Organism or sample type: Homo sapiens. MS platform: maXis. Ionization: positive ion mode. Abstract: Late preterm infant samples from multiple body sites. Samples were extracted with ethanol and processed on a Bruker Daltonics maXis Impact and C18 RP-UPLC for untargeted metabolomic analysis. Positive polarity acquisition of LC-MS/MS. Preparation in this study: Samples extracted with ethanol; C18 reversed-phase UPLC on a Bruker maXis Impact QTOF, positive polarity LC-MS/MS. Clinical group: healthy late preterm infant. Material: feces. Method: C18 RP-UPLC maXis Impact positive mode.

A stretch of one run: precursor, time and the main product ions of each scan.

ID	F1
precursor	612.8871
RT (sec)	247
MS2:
299.1489: 1.00
133.0878: 0.61
337.1100: 0.48
89.0609: 0.32
213.1258: 0.29
177.1144: 0.23
611.3474: 0.17
124.0830: 0.13
146.0954: 0.12
300.1545: 0.12
610.3497: 0.11
221.1402: 0.11
214.1271: 0.08
166.0924: 0.08
167.0745: 0.08
338.1134: 0.08
588.2610: 0.07
287.1078: 0.07
END

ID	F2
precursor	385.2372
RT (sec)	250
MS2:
128.1085: 1.00
212.1690: 0.14
240.1629: 0.12
129.1116: 0.08
273.1834: 0.03
305.0847: 0.03
241.1637: 0.03
114.0933: 0.03
226.1463: 0.03
167.0723: 0.03
222.1497: 0.03
319.1014: 0.02
121.0653: 0.02
160.0978: 0.02
END

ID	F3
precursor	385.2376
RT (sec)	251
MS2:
128.1086: 1.00
240.1623: 0.17
212.1687: 0.15
129.1117: 0.06
337.1095: 0.04
85.0660: 0.04
167.0723: 0.04
100.1129: 0.04
121.0636: 0.04
273.1797: 0.04
204.1777: 0.03
213.1676: 0.03
222.1516: 0.03
95.0496: 0.03
305.0865: 0.03
249.0936: 0.03
268.1525: 0.03
133.1034: 0.02
END

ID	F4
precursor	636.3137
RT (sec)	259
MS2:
213.1259: 1.00
283.1136: 0.13
214.1297: 0.11
255.1190: 0.11
311.1092: 0.09
212.0765: 0.05
116.0730: 0.05
337.1102: 0.04
70.0655: 0.04
256.1214: 0.03
323.1858: 0.02
END

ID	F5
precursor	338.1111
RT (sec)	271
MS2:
130.0668: 1.00
176.0720: 0.60
336.2556: 0.49
338.1140: 0.29
146.0997: 0.20
131.0698: 0.17
105.0339: 0.15
253.0196: 0.13
105.0696: 0.12
150.9827: 0.11
97.1048: 0.09
120.0857: 0.09
177.0754: 0.09
123.0823: 0.08
103.0567: 0.08
197.0155: 0.08
318.2077: 0.08
209.0279: 0.07
END

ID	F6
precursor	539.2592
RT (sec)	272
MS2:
255.1195: 1.00
283.1144: 0.91
212.0765: 0.87
311.1088: 0.38
116.0715: 0.17
284.1182: 0.16
256.1240: 0.15
537.3483: 0.14
537.3120: 0.13
213.0800: 0.11
180.1044: 0.06
148.0039: 0.06
285.1160: 0.06
257.1236: 0.05
312.1097: 0.05
121.0656: 0.05
396.1996: 0.05
261.1134: 0.05
END

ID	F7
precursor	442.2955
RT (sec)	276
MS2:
184.1351: 1.00
185.1387: 0.13
442.2953: 0.11
121.0648: 0.04
149.0607: 0.02
233.0823: 0.02
END

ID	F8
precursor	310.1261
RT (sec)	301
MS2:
166.9581: 1.00
116.0173: 0.30
118.0330: 0.25
100.0228: 0.12
71.0132: 0.09
184.9684: 0.08
167.9607: 0.05
168.9545: 0.04
151.1133: 0.04
119.0857: 0.04
95.0872: 0.03
81.0703: 0.03
86.9913: 0.03
135.1197: 0.03
158.1187: 0.03
93.0715: 0.03
149.0596: 0.03
105.0336: 0.02
END

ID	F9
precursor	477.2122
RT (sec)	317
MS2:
477.2117: 1.00
475.2761: 0.28
121.0645: 0.07
133.1030: 0.07
290.1759: 0.07
105.0342: 0.07
149.0592: 0.06
160.0966: 0.06
253.1466: 0.06
145.1024: 0.05
121.1000: 0.05
105.0696: 0.05
97.0671: 0.05
125.0952: 0.04
109.0676: 0.04
174.1130: 0.04
475.1971: 0.04
97.0994: 0.04
END

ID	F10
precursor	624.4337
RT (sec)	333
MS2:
622.0314: 1.00
540.0080: 0.10
477.9906: 0.04
558.0182: 0.03
393.9708: 0.02
475.9958: 0.02
455.9895: 0.02
END

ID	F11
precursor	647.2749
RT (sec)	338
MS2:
337.1064: 1.00
299.1404: 0.53
647.2735: 0.27
338.1093: 0.12
300.1452: 0.12
149.0605: 0.11
335.2198: 0.08
441.1663: 0.08
443.1833: 0.08
255.1132: 0.06
286.1319: 0.06
301.1188: 0.06
327.1327: 0.06
333.2074: 0.06
205.0972: 0.03
227.1283: 0.03
645.3997: 0.03
329.1512: 0.03
END

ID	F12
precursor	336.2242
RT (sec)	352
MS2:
105.0342: 1.00
149.0594: 0.70
336.2267: 0.60
130.0674: 0.57
215.0224: 0.56
294.2453: 0.55
133.1016: 0.52
176.0695: 0.47
150.0648: 0.37
93.0684: 0.34
253.0174: 0.32
148.0781: 0.31
197.0107: 0.29
285.0999: 0.28
105.0689: 0.28
94.0678: 0.26
159.1238: 0.26
192.1409: 0.26
END

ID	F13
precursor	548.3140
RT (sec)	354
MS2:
548.3140: 1.00
337.1067: 0.50
545.3485: 0.21
546.3484: 0.14
233.0791: 0.12
504.3252: 0.12
335.2184: 0.11
338.1105: 0.09
545.2353: 0.08
299.1408: 0.07
297.1256: 0.06
431.2816: 0.05
336.2277: 0.05
546.2488: 0.05
505.3284: 0.05
433.2415: 0.04
434.2457: 0.04
234.0815: 0.04
END

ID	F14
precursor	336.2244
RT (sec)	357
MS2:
336.2247: 1.00
130.0631: 0.58
176.0731: 0.58
150.0625: 0.56
294.2431: 0.51
276.2330: 0.41
95.0855: 0.40
151.0656: 0.36
149.0570: 0.35
215.0229: 0.29
197.0158: 0.28
146.0970: 0.27
105.0333: 0.24
END

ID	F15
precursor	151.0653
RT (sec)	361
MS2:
105.0353: 1.00
95.0494: 0.30
77.0390: 0.26
149.0602: 0.19
106.0385: 0.17
96.0529: 0.04
78.0424: 0.03
END

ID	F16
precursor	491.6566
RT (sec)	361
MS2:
334.0974: 1.00
149.0602: 0.65
105.0338: 0.41
475.1075: 0.29
335.1004: 0.13
371.0815: 0.13
215.0233: 0.10
389.0919: 0.10
476.1109: 0.09
285.0656: 0.09
197.0127: 0.07
150.0634: 0.07
267.0545: 0.06
106.0371: 0.03
345.0652: 0.03
179.0022: 0.03
372.0850: 0.03
273.0782: 0.03
END

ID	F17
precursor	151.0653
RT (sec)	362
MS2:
105.0354: 1.00
95.0494: 0.31
77.0390: 0.25
149.0602: 0.19
106.0386: 0.17
96.0529: 0.04
78.0423: 0.03
END

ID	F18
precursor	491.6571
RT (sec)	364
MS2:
334.0974: 1.00
149.0602: 0.64
105.0337: 0.40
475.1067: 0.29
335.1001: 0.13
371.0810: 0.13
215.0233: 0.11
389.0911: 0.10
285.0650: 0.10
476.1104: 0.08
197.0129: 0.07
150.0635: 0.06
267.0545: 0.06
179.0020: 0.04
345.0650: 0.03
106.0367: 0.03
273.0779: 0.03
336.0941: 0.03
END

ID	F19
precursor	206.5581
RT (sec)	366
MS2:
105.0352: 1.00
150.9846: 0.77
197.0122: 0.57
168.9957: 0.46
179.0032: 0.34
95.0494: 0.29
77.0382: 0.24
151.9863: 0.16
160.9910: 0.11
106.0384: 0.10
132.9738: 0.09
117.0013: 0.08
194.9748: 0.06
81.0341: 0.06
126.9872: 0.05
56.9676: 0.05
164.9656: 0.05
148.9890: 0.05
END

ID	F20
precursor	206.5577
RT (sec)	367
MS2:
105.0344: 1.00
150.9846: 0.57
197.0130: 0.36
95.0495: 0.22
168.9964: 0.21
77.0393: 0.20
179.0024: 0.18
160.9939: 0.11
106.0376: 0.08
195.0123: 0.07
132.9737: 0.06
81.0340: 0.05
151.9880: 0.05
177.0004: 0.04
198.0183: 0.03
148.9920: 0.03
164.9651: 0.03
182.9746: 0.03
END

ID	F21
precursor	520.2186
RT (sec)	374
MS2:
149.0600: 1.00
184.0741: 0.31
105.0336: 0.16
150.0645: 0.10
193.0875: 0.09
163.0762: 0.06
517.3890: 0.05
99.0435: 0.05
133.1028: 0.04
517.3393: 0.04
337.1286: 0.04
373.2299: 0.04
518.3574: 0.04
517.2513: 0.03
125.0008: 0.03
249.1117: 0.03
263.2355: 0.03
229.1452: 0.02
END

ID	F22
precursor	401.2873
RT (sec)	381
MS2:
401.2873: 1.00
149.0590: 0.09
105.0334: 0.05
345.1417: 0.04
215.0250: 0.04
197.0117: 0.03
399.3082: 0.03
163.0754: 0.02
121.0661: 0.02
147.0457: 0.02
133.9699: 0.02
267.0501: 0.02
115.9591: 0.01
271.0736: 0.01
107.0849: 0.01
261.0439: 0.01
357.2306: 0.01
109.0993: 0.01
END

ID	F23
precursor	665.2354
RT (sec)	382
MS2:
351.1205: 1.00
337.1051: 0.73
352.1243: 0.21
338.1079: 0.15
353.1267: 0.03
END

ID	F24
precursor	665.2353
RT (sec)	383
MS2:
351.1208: 1.00
337.1048: 0.76
352.1243: 0.20
338.1084: 0.15
353.1281: 0.02
END

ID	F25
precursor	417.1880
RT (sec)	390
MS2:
417.1873: 1.00
149.0605: 0.37
415.2845: 0.14
105.0335: 0.11
415.2123: 0.10
283.0244: 0.09
184.0728: 0.09
109.1014: 0.07
150.9839: 0.07
238.9992: 0.07
227.1346: 0.07
209.0601: 0.06
151.0745: 0.05
150.0618: 0.04
107.0850: 0.04
135.1185: 0.04
229.1424: 0.04
95.0514: 0.04
END

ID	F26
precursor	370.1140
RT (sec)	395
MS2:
105.0338: 1.00
163.0757: 0.44
253.0157: 0.21
209.0265: 0.12
150.9839: 0.08
106.0369: 0.07
212.9840: 0.06
164.0790: 0.05
168.9944: 0.04
357.0411: 0.04
235.0053: 0.04
95.0494: 0.04
191.0146: 0.04
77.0390: 0.03
148.9898: 0.03
254.0189: 0.02
311.0565: 0.02
130.9787: 0.02
END

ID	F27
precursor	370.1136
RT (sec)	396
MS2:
105.0335: 1.00
163.0753: 0.42
253.0157: 0.20
209.0258: 0.13
150.9843: 0.08
106.0367: 0.07
95.0494: 0.05
168.9948: 0.05
212.9847: 0.04
164.0781: 0.04
191.0143: 0.04
148.9897: 0.04
235.0056: 0.03
357.0416: 0.03
130.9782: 0.03
77.0390: 0.03
254.0192: 0.02
END

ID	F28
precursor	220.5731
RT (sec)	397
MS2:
150.9845: 1.00
105.0339: 0.67
168.9943: 0.48
215.0228: 0.31
197.0133: 0.17
212.9840: 0.14
179.0007: 0.13
95.0493: 0.13
209.0253: 0.12
151.9879: 0.09
132.9736: 0.09
77.0387: 0.07
160.9890: 0.07
148.9907: 0.07
187.0038: 0.06
81.0345: 0.05
182.9735: 0.05
126.9826: 0.04
END

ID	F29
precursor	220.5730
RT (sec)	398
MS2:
150.9842: 1.00
105.0349: 0.86
168.9947: 0.66
215.0216: 0.44
197.0116: 0.36
95.0494: 0.20
179.0004: 0.19
212.9839: 0.17
151.9874: 0.13
209.0266: 0.13
77.0384: 0.13
132.9744: 0.09
148.9887: 0.08
160.9911: 0.08
126.9834: 0.07
166.9988: 0.07
106.0400: 0.06
187.0048: 0.06
END

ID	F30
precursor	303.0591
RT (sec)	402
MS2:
149.0597: 1.00
105.0336: 0.99
150.9836: 0.42
212.2366: 0.38
91.0539: 0.25
212.9846: 0.23
239.0020: 0.21
168.9951: 0.17
178.9999: 0.12
283.0259: 0.12
195.0096: 0.10
230.9946: 0.09
150.0630: 0.08
95.0490: 0.08
106.0387: 0.07
194.9717: 0.07
77.0396: 0.06
92.0574: 0.06
END

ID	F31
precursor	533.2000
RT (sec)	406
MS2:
163.0755: 1.00
105.0334: 0.87
503.1367: 0.75
362.1278: 0.68
399.1110: 0.48
301.1093: 0.27
521.1467: 0.27
504.1396: 0.24
381.1003: 0.13
215.0225: 0.13
400.1144: 0.12
164.0789: 0.12
149.0597: 0.11
197.0119: 0.09
363.1310: 0.09
522.1506: 0.08
106.0366: 0.07
505.1418: 0.05
END

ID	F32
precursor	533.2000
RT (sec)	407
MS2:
163.0753: 1.00
105.0334: 0.86
503.1366: 0.77
362.1274: 0.68
399.1106: 0.50
301.1095: 0.26
504.1406: 0.24
521.1466: 0.23
381.1006: 0.14
149.0596: 0.13
215.0224: 0.12
400.1142: 0.12
164.0788: 0.11
197.0121: 0.09
363.1305: 0.09
522.1503: 0.07
106.0365: 0.06
319.0480: 0.06
END

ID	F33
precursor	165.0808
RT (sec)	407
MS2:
105.0350: 1.00
95.0492: 0.31
77.0388: 0.24
106.0376: 0.16
96.0526: 0.04
78.0424: 0.03
END

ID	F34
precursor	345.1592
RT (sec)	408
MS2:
105.0333: 1.00
163.0754: 0.99
164.0787: 0.12
106.0368: 0.08
END

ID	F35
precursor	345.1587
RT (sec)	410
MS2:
105.0333: 1.00
163.0753: 0.98
164.0786: 0.11
106.0368: 0.08
END

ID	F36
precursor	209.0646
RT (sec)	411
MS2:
105.0338: 1.00
197.0123: 0.31
179.0005: 0.25
95.0494: 0.19
149.0594: 0.13
77.0402: 0.13
160.9909: 0.09
117.0016: 0.06
150.0619: 0.05
END

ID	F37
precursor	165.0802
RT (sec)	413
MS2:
105.0342: 1.00
95.0488: 0.33
77.0389: 0.24
106.0370: 0.16
96.0527: 0.04
163.0732: 0.03
78.0427: 0.02
END

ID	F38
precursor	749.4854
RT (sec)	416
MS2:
133.0894: 1.00
247.2123: 0.58
89.0624: 0.49
177.1171: 0.48
291.2402: 0.46
746.4607: 0.45
746.9651: 0.39
747.4769: 0.21
124.0846: 0.20
144.0815: 0.20
166.0954: 0.19
121.0686: 0.19
451.2419: 0.17
165.0955: 0.16
407.2138: 0.15
221.1447: 0.14
188.1092: 0.14
495.2690: 0.13
END

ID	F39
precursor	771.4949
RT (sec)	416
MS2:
133.0897: 1.00
177.1172: 0.59
247.2129: 0.57
768.9822: 0.53
291.2402: 0.51
89.0622: 0.49
768.4739: 0.46
144.0809: 0.33
769.4927: 0.31
166.0953: 0.28
451.2428: 0.24
407.2153: 0.21
121.0678: 0.19
165.0958: 0.17
124.0845: 0.17
188.1085: 0.16
147.0847: 0.16
495.2682: 0.15
END

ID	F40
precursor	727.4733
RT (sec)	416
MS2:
133.0896: 1.00
177.1175: 0.55
247.2120: 0.55
89.0619: 0.51
724.4459: 0.47
291.2392: 0.45
724.9491: 0.37
121.0684: 0.24
725.4579: 0.22
124.0841: 0.20
166.0950: 0.19
451.2426: 0.19
144.0813: 0.19
165.0963: 0.16
407.2133: 0.16
221.1440: 0.15
102.0706: 0.15
155.1041: 0.14
END

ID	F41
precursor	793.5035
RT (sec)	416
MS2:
793.4971: 1.00
133.0896: 0.19
247.2127: 0.12
89.0622: 0.10
291.2400: 0.10
790.9989: 0.10
177.1172: 0.09
790.4860: 0.09
791.5047: 0.06
144.0814: 0.05
166.0954: 0.05
451.2427: 0.04
407.2151: 0.04
188.1086: 0.03
495.2699: 0.03
121.0684: 0.03
124.0848: 0.03
165.0952: 0.03
END

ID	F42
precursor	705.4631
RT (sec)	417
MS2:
365.1480: 1.00
133.0905: 0.46
702.4372: 0.30
247.2140: 0.29
89.0628: 0.24
177.1181: 0.23
702.9399: 0.21
291.2420: 0.20
366.1517: 0.20
121.0690: 0.14
703.4431: 0.13
144.0823: 0.10
124.0851: 0.10
166.0968: 0.09
165.0969: 0.09
102.0713: 0.09
407.2175: 0.09
451.2439: 0.08
END

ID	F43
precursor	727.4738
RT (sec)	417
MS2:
133.0905: 1.00
247.2140: 0.59
724.4508: 0.57
89.0629: 0.53
724.9530: 0.53
177.1185: 0.50
291.2414: 0.49
121.0687: 0.27
725.4566: 0.26
166.0964: 0.24
144.0825: 0.24
451.2447: 0.20
165.0966: 0.19
124.0851: 0.18
407.2172: 0.16
221.1463: 0.15
102.0706: 0.14
147.0854: 0.13
END

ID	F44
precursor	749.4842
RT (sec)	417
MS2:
749.4742: 1.00
133.0906: 0.18
247.2141: 0.10
746.4647: 0.10
746.9705: 0.10
89.0629: 0.09
291.2415: 0.09
177.1180: 0.09
144.0819: 0.06
121.0692: 0.05
747.4771: 0.04
451.2443: 0.04
166.0966: 0.04
407.2167: 0.03
495.2729: 0.03
165.0965: 0.03
188.1102: 0.03
221.1455: 0.02
END

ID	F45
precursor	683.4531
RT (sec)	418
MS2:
133.0907: 1.00
680.4240: 0.78
247.2142: 0.63
680.9249: 0.59
89.0626: 0.53
177.1186: 0.48
291.2418: 0.47
121.0688: 0.36
681.4285: 0.30
144.0818: 0.22
124.0852: 0.21
166.0973: 0.21
165.0969: 0.20
451.2450: 0.19
102.0707: 0.19
407.2163: 0.17
366.1521: 0.15
147.0847: 0.15
END

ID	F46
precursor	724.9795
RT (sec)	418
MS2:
133.0905: 1.00
247.2144: 0.63
177.1187: 0.55
89.0628: 0.52
291.2422: 0.49
121.0688: 0.27
166.0968: 0.25
144.0822: 0.20
165.0974: 0.19
451.2444: 0.19
407.2171: 0.15
147.0856: 0.15
124.0852: 0.15
221.1460: 0.14
495.2721: 0.13
188.1094: 0.12
248.2175: 0.12
87.0472: 0.10
END

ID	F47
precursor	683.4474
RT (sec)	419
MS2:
133.0913: 1.00
680.4265: 0.89
247.2155: 0.70
680.9282: 0.65
89.0633: 0.56
177.1193: 0.51
291.2426: 0.44
681.4309: 0.33
121.0695: 0.33
166.0973: 0.22
451.2468: 0.22
407.2188: 0.21
144.0830: 0.20
165.0974: 0.17
366.1535: 0.17
124.0854: 0.17
495.2735: 0.16
102.0716: 0.16
END

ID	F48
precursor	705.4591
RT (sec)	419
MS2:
705.4495: 1.00
365.1501: 0.20
133.0910: 0.14
702.4404: 0.12
247.2153: 0.09
702.9437: 0.08
89.0632: 0.07
177.1194: 0.07
291.2430: 0.06
121.0697: 0.05
144.0824: 0.04
703.4471: 0.04
366.1531: 0.04
451.2477: 0.04
166.0975: 0.03
407.2192: 0.03
165.0978: 0.03
124.0859: 0.03
END

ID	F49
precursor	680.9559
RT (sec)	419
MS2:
365.1501: 1.00
133.0913: 0.91
247.2152: 0.61
89.0630: 0.55
291.2433: 0.48
177.1194: 0.45
337.1174: 0.43
121.0694: 0.33
144.0829: 0.28
165.0973: 0.21
451.2455: 0.20
166.0973: 0.20
407.2173: 0.19
366.1523: 0.18
495.2728: 0.17
147.0865: 0.16
124.0854: 0.16
102.0716: 0.15
END

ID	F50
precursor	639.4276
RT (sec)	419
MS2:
636.3987: 1.00
133.0910: 0.88
636.9002: 0.69
247.2152: 0.63
89.0631: 0.47
291.2428: 0.40
177.1191: 0.36
121.0692: 0.35
637.4004: 0.33
451.2474: 0.21
407.2202: 0.20
165.0975: 0.19
144.0821: 0.19
166.0977: 0.19
124.0858: 0.17
147.0859: 0.16
102.0713: 0.15
495.2738: 0.14
END

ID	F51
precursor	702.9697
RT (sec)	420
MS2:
133.0913: 1.00
365.1492: 0.98
247.2154: 0.64
177.1190: 0.58
89.0632: 0.57
291.2420: 0.47
144.0827: 0.30
166.0974: 0.28
121.0693: 0.27
451.2478: 0.23
165.0972: 0.21
407.2189: 0.20
221.1464: 0.18
147.0862: 0.17
495.2744: 0.17
188.1103: 0.14
677.3924: 0.13
124.0857: 0.12
END

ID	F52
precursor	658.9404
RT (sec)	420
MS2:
133.0907: 1.00
247.2148: 0.69
89.0630: 0.58
177.1187: 0.51
291.2417: 0.45
121.0694: 0.39
451.2451: 0.29
365.1492: 0.27
144.0818: 0.27
407.2180: 0.24
166.0965: 0.22
165.0975: 0.20
495.2713: 0.19
147.0857: 0.17
102.0711: 0.17
188.1107: 0.15
124.0860: 0.14
221.1475: 0.14
END

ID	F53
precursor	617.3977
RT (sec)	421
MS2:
617.3917: 1.00
614.3837: 0.14
133.0908: 0.09
614.8848: 0.08
540.0231: 0.07
247.2149: 0.06
89.0629: 0.06
177.1190: 0.05
121.0689: 0.05
615.3877: 0.04
291.2419: 0.04
407.2179: 0.03
558.0370: 0.03
451.2454: 0.03
495.2718: 0.02
144.0831: 0.02
147.0861: 0.02
478.0046: 0.02
END

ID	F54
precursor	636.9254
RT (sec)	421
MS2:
133.0908: 1.00
247.2143: 0.73
89.0630: 0.66
291.2429: 0.47
177.1194: 0.46
121.0693: 0.37
144.0821: 0.32
165.0971: 0.28
451.2471: 0.27
166.0976: 0.27
407.2183: 0.25
495.2733: 0.22
147.0862: 0.20
124.0855: 0.16
221.1461: 0.16
85.1043: 0.16
337.1159: 0.16
248.2197: 0.13
END

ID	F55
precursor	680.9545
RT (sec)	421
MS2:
365.1487: 1.00
337.1164: 0.40
133.0908: 0.37
247.2143: 0.20
366.1516: 0.20
89.0626: 0.19
177.1186: 0.16
291.2416: 0.15
144.0825: 0.14
121.0685: 0.11
166.0966: 0.09
338.1205: 0.09
451.2453: 0.08
165.0971: 0.07
149.1023: 0.06
147.0861: 0.06
407.2192: 0.05
495.2744: 0.05
END

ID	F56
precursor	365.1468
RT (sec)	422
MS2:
365.1467: 1.00
105.0365: 0.11
149.0644: 0.08
243.1083: 0.07
163.0791: 0.02
363.2592: 0.02
95.0871: 0.02
END

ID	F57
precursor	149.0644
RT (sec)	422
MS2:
105.0383: 1.00
77.0403: 0.26
95.0512: 0.25
106.0404: 0.12
149.0637: 0.07
END

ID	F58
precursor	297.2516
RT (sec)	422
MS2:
169.1280: 1.00
95.0885: 0.34
109.1050: 0.28
81.0727: 0.28
155.1483: 0.28
135.1201: 0.16
107.0887: 0.14
93.0724: 0.13
279.2403: 0.11
121.1045: 0.11
147.1210: 0.11
105.0384: 0.10
170.1325: 0.09
119.0905: 0.09
79.0571: 0.09
67.0570: 0.08
91.0562: 0.08
123.1228: 0.07
END

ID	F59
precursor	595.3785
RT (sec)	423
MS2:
595.3750: 1.00
592.3665: 0.13
592.8669: 0.09
133.0902: 0.09
313.1632: 0.08
89.0630: 0.06
593.3696: 0.06
247.2136: 0.05
177.1186: 0.05
121.0685: 0.05
291.2411: 0.03
144.0819: 0.03
451.2412: 0.03
407.2151: 0.03
147.0835: 0.02
165.0966: 0.02
102.0714: 0.02
124.0856: 0.02
END

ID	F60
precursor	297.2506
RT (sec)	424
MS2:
183.1432: 1.00
169.1273: 0.47
95.0877: 0.41
169.1631: 0.32
81.0720: 0.26
109.1038: 0.25
251.2437: 0.17
184.1465: 0.14
155.1472: 0.14
121.1042: 0.14
135.1201: 0.13
67.0568: 0.11
107.0881: 0.11
93.0720: 0.09
139.1157: 0.08
79.0567: 0.07
119.0880: 0.07
149.1372: 0.07
END

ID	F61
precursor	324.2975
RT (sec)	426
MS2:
264.2749: 1.00
252.2763: 0.17
265.2801: 0.12
105.0354: 0.10
82.0665: 0.04
253.2735: 0.04
282.2856: 0.03
149.0619: 0.03
95.0876: 0.02
93.0719: 0.02
151.1151: 0.02
END

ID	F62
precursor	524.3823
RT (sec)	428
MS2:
184.0778: 1.00
104.1096: 0.24
524.3826: 0.22
185.0809: 0.07
125.0025: 0.05
521.3221: 0.05
86.0988: 0.05
341.3124: 0.05
506.3727: 0.04
258.1162: 0.03
522.3228: 0.03
END

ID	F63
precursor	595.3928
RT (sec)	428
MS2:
595.3943: 1.00
149.0632: 0.06
163.0798: 0.04
279.2381: 0.04
133.0887: 0.04
89.0621: 0.02
177.1164: 0.02
297.2514: 0.02
592.3615: 0.02
593.3711: 0.01
105.0357: 0.01
592.4196: 0.01
121.0684: 0.01
144.0806: 0.01
451.2398: 0.01
166.0973: 0.01
592.8667: 0.01
193.0913: 0.01
END

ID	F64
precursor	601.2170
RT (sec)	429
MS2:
601.2177: 1.00
341.3133: 0.12
283.2706: 0.10
381.1032: 0.08
133.0886: 0.07
233.0837: 0.07
265.2593: 0.07
89.0618: 0.06
177.1163: 0.05
365.1454: 0.04
247.2468: 0.04
598.4070: 0.03
284.2736: 0.03
598.3723: 0.03
342.3187: 0.03
479.1773: 0.02
382.1081: 0.02
155.0130: 0.02
END

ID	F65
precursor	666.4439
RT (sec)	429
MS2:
663.4795: 1.00
184.0781: 0.54
664.4828: 0.47
133.0893: 0.13
89.0620: 0.07
323.2636: 0.07
355.1994: 0.06
369.1858: 0.05
365.1458: 0.05
177.1170: 0.04
261.2252: 0.04
144.0805: 0.04
166.0952: 0.04
185.0805: 0.04
366.1470: 0.03
305.2559: 0.03
663.9184: 0.03
149.0634: 0.03
END

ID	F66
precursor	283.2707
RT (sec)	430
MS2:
135.1205: 1.00
121.1045: 0.86
83.0877: 0.76
107.0883: 0.73
149.1366: 0.71
93.0724: 0.69
95.0880: 0.66
97.1036: 0.57
97.0673: 0.55
81.0724: 0.47
109.1040: 0.45
69.0722: 0.41
139.1154: 0.40
163.1529: 0.40
79.0563: 0.38
125.0998: 0.36
111.0835: 0.34
153.1316: 0.30
END

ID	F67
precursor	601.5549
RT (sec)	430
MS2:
283.2709: 1.00
265.2597: 0.74
247.2489: 0.41
284.2744: 0.21
266.2633: 0.16
153.1317: 0.13
167.1477: 0.11
149.1367: 0.11
139.1156: 0.11
135.1204: 0.10
181.1636: 0.10
163.1526: 0.10
195.1793: 0.09
248.2522: 0.09
213.1909: 0.08
177.1684: 0.08
157.1269: 0.08
185.1589: 0.08
END

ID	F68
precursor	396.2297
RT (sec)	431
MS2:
355.2026: 1.00
337.1905: 0.27
335.1761: 0.27
353.1873: 0.21
356.2060: 0.21
333.1599: 0.06
338.1954: 0.06
354.1933: 0.05
336.1799: 0.05
179.0559: 0.03
269.0901: 0.03
357.2083: 0.03
271.1064: 0.03
351.1735: 0.03
255.0775: 0.03
257.0870: 0.03
193.0719: 0.02
165.0409: 0.02
END

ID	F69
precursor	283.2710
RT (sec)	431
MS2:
121.1044: 1.00
107.0882: 0.99
135.1203: 0.98
95.0880: 0.90
83.0876: 0.88
93.0725: 0.76
149.1364: 0.73
97.1035: 0.70
97.0676: 0.62
81.0723: 0.56
69.0723: 0.53
109.1039: 0.49
163.1523: 0.47
79.0570: 0.38
139.1152: 0.37
111.0831: 0.36
125.0993: 0.29
153.1311: 0.28
END

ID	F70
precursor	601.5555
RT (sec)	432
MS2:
283.2708: 1.00
265.2598: 0.74
247.2490: 0.42
381.1039: 0.20
284.2747: 0.18
233.0847: 0.17
266.2633: 0.15
153.1318: 0.13
149.1367: 0.12
139.1156: 0.12
167.1476: 0.12
163.1527: 0.10
181.1640: 0.10
135.1204: 0.10
248.2520: 0.09
195.1795: 0.09
185.1583: 0.08
125.0994: 0.08
END

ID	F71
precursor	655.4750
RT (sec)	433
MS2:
355.2020: 1.00
337.1910: 0.30
356.2050: 0.24
353.2047: 0.08
338.1949: 0.07
655.4767: 0.06
373.2133: 0.05
133.0886: 0.05
335.1787: 0.03
338.1169: 0.03
369.1830: 0.03
337.1116: 0.03
357.2059: 0.03
370.1838: 0.03
653.4044: 0.03
177.1161: 0.03
354.2045: 0.02
89.0619: 0.02
END

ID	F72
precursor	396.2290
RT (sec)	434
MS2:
355.2017: 1.00
337.1913: 0.31
335.1754: 0.29
353.1869: 0.21
356.2057: 0.18
338.1982: 0.07
336.1785: 0.07
333.1631: 0.06
354.1912: 0.06
165.0408: 0.04
351.1734: 0.04
357.2050: 0.03
243.0750: 0.03
269.0878: 0.03
394.3044: 0.03
193.0719: 0.02
155.0188: 0.02
207.0849: 0.02
END

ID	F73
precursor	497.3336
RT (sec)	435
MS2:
497.3322: 1.00
494.3228: 0.22
494.8254: 0.13
133.0882: 0.09
89.0623: 0.07
495.3262: 0.06
177.1161: 0.06
433.2066: 0.05
415.1920: 0.05
160.0493: 0.04
333.1962: 0.03
289.1704: 0.02
472.3116: 0.02
207.0583: 0.02
184.0770: 0.02
451.2103: 0.02
251.0839: 0.02
85.1040: 0.02
END

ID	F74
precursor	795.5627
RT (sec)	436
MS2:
795.5632: 1.00
133.0892: 0.01
792.4905: 0.01
793.5447: 0.01
793.4958: 0.01
792.9879: 0.01
792.6135: 0.01
89.0622: 0.01
END
